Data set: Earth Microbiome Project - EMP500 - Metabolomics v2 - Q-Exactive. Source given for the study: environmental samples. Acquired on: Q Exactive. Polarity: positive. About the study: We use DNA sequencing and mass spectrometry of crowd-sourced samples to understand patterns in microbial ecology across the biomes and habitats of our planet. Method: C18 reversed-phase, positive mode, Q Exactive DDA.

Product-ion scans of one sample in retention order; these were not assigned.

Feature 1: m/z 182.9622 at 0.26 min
105.003 4
116.988 8
134.999 83
144.983 9
153.009 55
162.994 100
172.978 19

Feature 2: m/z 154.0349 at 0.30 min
82.014 3
95.060 3
100.024 16
103.024 3
113.008 12
118.035 5
128.019 2
131.019 100
136.024 3
149.029 26
154.035 43

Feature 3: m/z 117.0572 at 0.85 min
57.935 100
58.066 74
59.030 30
59.073 56
75.935 31
76.933 35
94.943 36
117.057 36

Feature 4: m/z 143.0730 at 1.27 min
78.997 5
84.960 32
97.008 22
102.013 7
102.970 6
117.070 4
120.024 100
120.981 2
143.073 4

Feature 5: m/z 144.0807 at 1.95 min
56.965 2
84.960 100
97.008 5
102.970 17
120.024 2
120.981 9
121.026 2
121.966 5
122.019 51
127.075 4
144.081 30

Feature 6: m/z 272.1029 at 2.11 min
50.005 5
50.939 5
81.045 15
272.103 100

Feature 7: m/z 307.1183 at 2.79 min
65.881 4
81.045 6
101.891 4
139.161 5
193.914 5
227.081 9
239.082 17
259.824 6
307.119 100

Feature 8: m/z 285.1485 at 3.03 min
81.070 9
135.117 13
145.100 10
159.117 10
169.101 8
181.101 9
183.116 16
185.132 11
197.132 16
211.109 11
211.147 15
221.132 24
223.148 16
233.150 13
239.143 83
257.153 22
267.138 100
285.151 59

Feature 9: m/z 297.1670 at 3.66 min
74.070 6
106.919 6
133.065 42
164.071 34
255.075 29
297.167 100

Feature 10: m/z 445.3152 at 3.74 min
98.012 5
147.070 6
151.111 5
175.119 7
445.314 100

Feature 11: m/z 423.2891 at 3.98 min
52.969 40
56.991 39
107.085 50
119.085 54
133.101 81
135.116 55
145.101 45
147.116 83
157.101 52
161.131 58
171.117 53
173.134 63
187.147 100
192.027 53
241.245 51

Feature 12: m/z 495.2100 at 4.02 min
199.036 4
397.329 36
413.323 3
414.336 3
415.339 100
495.210 61

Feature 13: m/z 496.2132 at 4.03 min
396.325 5
398.340 20
414.336 13
415.341 3
416.351 100
496.216 7

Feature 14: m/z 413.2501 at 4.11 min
55.038 4
109.100 6
121.101 5
195.115 5
213.162 6
304.103 7
395.302 8
396.324 9
413.252 100

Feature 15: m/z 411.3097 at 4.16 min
81.070 3
95.086 3
107.085 3
143.085 2
180.042 2
183.908 2
203.966 2
237.159 4
356.350 2
393.277 4
411.308 100

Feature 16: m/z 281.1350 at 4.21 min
79.891 5
81.070 9
94.869 4
107.049 15
107.086 5
109.102 7
134.031 5
153.091 5
166.987 6
187.074 8
281.136 100

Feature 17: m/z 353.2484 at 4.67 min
81.070 10
95.086 18
109.101 10
119.085 10
157.101 11
159.117 10
183.117 14
197.133 13
225.164 14
235.147 13
243.138 23
245.153 10
253.159 12
271.170 19
307.242 21
317.225 13
335.238 24
353.243 100

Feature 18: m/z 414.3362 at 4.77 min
76.040 9
81.070 9
95.086 7
107.086 11
109.101 8
119.086 8
121.101 6
135.116 8
147.117 6
159.116 6
187.148 6
201.165 6
211.148 6
215.180 9
271.206 9
321.258 11
339.268 14
414.342 100

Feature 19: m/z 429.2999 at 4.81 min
81.070 10
93.070 11
95.086 13
105.070 9
107.085 16
119.085 12
133.101 12
145.101 21
147.117 12
159.117 21
161.133 13
171.116 9
173.132 10
213.164 14
227.180 10
255.211 11
411.289 10
429.305 100

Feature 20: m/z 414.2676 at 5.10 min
76.039 99
81.070 100
93.070 60
95.086 81
97.101 90
105.070 58
107.085 98
121.101 81
145.101 73
147.117 61
158.081 69
159.117 62
161.133 58
201.164 58
215.179 66
321.258 68
339.268 71
396.298 93

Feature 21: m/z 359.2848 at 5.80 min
81.070 11
82.073 6
95.085 11
96.089 8
107.086 6
109.101 11
110.104 7
121.101 6
122.105 7
135.117 7
136.120 8
147.117 6
150.136 6
162.136 6
217.186 7
248.172 8
249.175 8
359.285 100

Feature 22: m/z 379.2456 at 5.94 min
81.070 8
95.085 8
116.136 7
155.010 16
161.840 7
281.284 7
335.278 15
379.243 100

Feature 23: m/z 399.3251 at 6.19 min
81.070 22
83.086 14
95.086 32
105.070 13
107.085 21
109.101 26
119.085 13
121.101 21
123.117 14
133.101 13
135.117 22
147.117 21
149.132 17
161.132 21
175.148 14
189.163 12
263.200 13
399.330 100

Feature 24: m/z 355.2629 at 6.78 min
81.070 9
95.085 10
107.085 6
109.101 8
121.101 5
145.101 52
147.117 7
149.132 24
159.117 5
163.148 6
199.148 9
201.163 5
213.164 7
245.153 6
265.272 17
309.257 100
337.252 10
355.260 59

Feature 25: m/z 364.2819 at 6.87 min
60.613 2
79.145 2
79.197 2
80.718 2
150.523 2
204.504 2
279.495 2
364.286 100

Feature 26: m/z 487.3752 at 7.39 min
57.070 31
263.047 33
319.109 49
375.172 100
376.174 2
431.234 20
487.374 19

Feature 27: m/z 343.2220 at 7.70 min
57.034 15
57.070 6
75.044 22
97.101 7
117.845 6
138.065 6
343.221 100

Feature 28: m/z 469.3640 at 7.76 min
155.009 5
180.990 4
197.081 6
343.225 45
372.895 5
469.364 100

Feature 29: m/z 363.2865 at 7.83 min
61.033 5
69.070 7
90.977 18
131.114 5
152.947 6
158.964 9
161.863 5
195.117 7
209.133 9
345.325 9
363.289 100

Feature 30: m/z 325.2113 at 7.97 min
58.946 5
67.054 8
69.070 13
81.070 15
83.085 6
95.085 14
98.934 5
107.085 7
123.116 6
135.116 7
139.110 7
207.208 6
261.221 5
279.231 10
311.715 6
325.211 100

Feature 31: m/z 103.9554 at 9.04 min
58.066 7
60.081 5
62.929 100

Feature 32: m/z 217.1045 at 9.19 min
80.948 90
90.977 25
155.938 7
217.104 100

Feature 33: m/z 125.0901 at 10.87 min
80.915 8
125.090 100

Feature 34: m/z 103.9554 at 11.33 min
51.897 2
62.929 100
74.997 3

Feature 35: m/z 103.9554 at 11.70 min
60.081 3
62.929 100

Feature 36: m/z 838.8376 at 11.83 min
60.060 3
90.977 27
98.063 3
145.129 3
158.964 44
160.193 4
226.951 100
362.924 14
430.915 8
516.917 4
656.868 5

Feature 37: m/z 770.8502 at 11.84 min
90.977 42
158.964 51
211.872 4
226.951 100
362.926 15
436.925 4
473.264 4
626.000 4
669.344 4

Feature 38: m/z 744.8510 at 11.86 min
64.978 46
69.974 6
200.952 100
208.966 8
221.280 6
336.926 32
349.868 7
381.242 7
387.259 7
698.792 9

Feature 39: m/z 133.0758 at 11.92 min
62.929 2
64.927 9
79.997 2
89.002 100
90.001 15
98.007 57
99.006 9
101.011 4
107.013 3
117.959 17
118.967 3
119.957 3
123.964 6
133.076 21

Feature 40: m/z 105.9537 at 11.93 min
60.987 9
64.928 100
78.997 19
97.008 98
99.003 11

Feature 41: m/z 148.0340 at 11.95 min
56.965 10
62.936 6
64.927 25
65.941 23
105.954 8
107.060 8
120.965 43
121.972 12
123.964 66
124.015 100
124.968 44
124.977 13
125.019 59
130.028 17
138.957 16
142.025 12
142.988 8
143.029 7

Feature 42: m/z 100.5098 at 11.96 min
57.935 33
58.943 14
59.061 8
59.931 100
72.937 21
75.946 15
88.004 2
89.002 35
90.948 11
93.956 10
98.007 18
98.961 2

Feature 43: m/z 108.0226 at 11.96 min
67.935 23
68.943 3
76.002 3
85.007 100
86.006 14
94.012 14
95.012 2

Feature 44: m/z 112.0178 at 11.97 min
70.942 85
71.940 6
79.997 3
88.004 10
88.952 40
89.002 100
97.009 5
98.007 50
106.963 8
107.012 3

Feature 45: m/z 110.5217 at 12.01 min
72.937 5
77.999 16
87.004 100
88.004 15
90.948 3
96.009 7
97.009 6

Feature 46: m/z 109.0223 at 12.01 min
67.935 26
68.943 2
72.937 7
74.998 4
77.001 9
77.999 13
86.006 75
87.004 100
88.952 2
90.948 4
95.012 7
96.009 9

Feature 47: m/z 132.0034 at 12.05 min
62.929 20
72.937 100
73.029 4
88.004 40
89.002 19
90.903 22
90.948 50
97.009 23
98.007 9
99.003 22
108.958 11
113.964 57
115.964 8
117.959 3
121.966 15
122.019 44

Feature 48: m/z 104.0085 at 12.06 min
60.987 8
62.929 37
78.997 18
97.008 100
99.003 7

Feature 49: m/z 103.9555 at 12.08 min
60.987 8
62.929 38
78.997 19
97.008 100
99.003 8

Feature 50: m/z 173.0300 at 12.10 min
90.903 11
99.003 13
104.009 2
113.963 3
122.019 60
131.929 9
131.974 8
132.003 13
149.940 28
149.985 4
150.014 100
167.950 4

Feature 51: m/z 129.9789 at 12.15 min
70.942 8
77.999 11
86.006 6
87.004 100
88.953 14
96.009 10
97.008 12
106.963 3
111.968 6
113.964 24
120.024 3
129.979 3

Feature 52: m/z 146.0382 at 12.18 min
55.935 5
62.929 14
63.928 3
64.928 13
73.880 3
97.008 14
104.908 5
118.967 17
119.975 4
121.966 28
122.019 100
122.962 6
122.971 19
123.023 77
123.964 70
124.015 32

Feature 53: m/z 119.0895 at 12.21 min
58.066 2
59.069 2
59.073 3
59.931 24
60.077 8
72.938 3
76.933 4
77.933 7
78.931 6
90.948 4
94.944 3
96.941 2
97.008 10
104.893 2
119.090 100

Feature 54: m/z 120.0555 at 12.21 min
60.987 5
61.928 3
70.942 5
78.930 26
78.997 14
96.941 15
97.008 97
102.013 7
114.979 4
120.056 100
